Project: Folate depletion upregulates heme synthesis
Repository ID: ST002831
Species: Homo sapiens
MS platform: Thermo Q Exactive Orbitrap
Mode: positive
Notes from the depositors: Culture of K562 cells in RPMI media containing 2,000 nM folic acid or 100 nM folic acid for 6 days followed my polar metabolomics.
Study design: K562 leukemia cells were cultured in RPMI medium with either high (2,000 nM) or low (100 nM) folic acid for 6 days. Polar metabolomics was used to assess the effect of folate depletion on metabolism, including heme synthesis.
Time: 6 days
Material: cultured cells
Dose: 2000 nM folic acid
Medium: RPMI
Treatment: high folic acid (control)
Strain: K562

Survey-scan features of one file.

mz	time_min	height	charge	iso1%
316.078	11.28	1.4e5	-	-
831.424	11.28	1.3e5	-	-
298.053	11.28	1.0e5	-	-
187.127	11.28	9.9e4	-	-
452.152	11.28	9.9e4	-	-
127.039	11.32	1.1e6	1	7
225.016	11.32	8.9e5	-	-
623.193	11.32	6.1e5	-	-
207.006	11.32	4.9e5	-	-
98.984	11.32	4.3e5	-	-
623.068	11.32	3.3e5	-	-
243.073	11.32	3.1e5	-	-
362.120	11.32	3.0e5	-	-
278.064	11.32	2.6e5	-	-
110.035	11.32	1.5e5	-	-
706.083	11.32	1.2e5	-	-
187.000	11.35	1.3e6	-	-
243.027	11.35	9.8e5	-	-
712.077	11.35	9.8e5	-	-
140.995	11.35	6.9e5	-	-
830.757	11.35	4.6e5	-	-
330.093	11.35	4.5e5	-	-
830.590	11.35	3.6e5	3	129
831.091	11.35	3.4e5	-	-
380.083	11.35	2.9e5	-	-
712.793	11.35	2.8e5	-	-
208.983	11.35	2.8e5	-	-
197.092	11.35	2.2e5	-	-
449.078	11.35	2.2e5	-	-
537.100	11.35	1.2e5	-	-
260.053	11.35	1.1e5	-	-
244.093	11.35	1.1e5	-	-
321.093	11.35	1.0e5	-	-
712.220	11.39	1.2e6	-	-
712.364	11.39	1.1e6	-	-
712.650	11.39	4.4e5	-	-
746.099	11.39	3.8e5	1	24
404.026	11.39	3.7e5	-	-
406.062	11.39	2.6e5	-	-
257.077	11.39	2.1e5	-	-
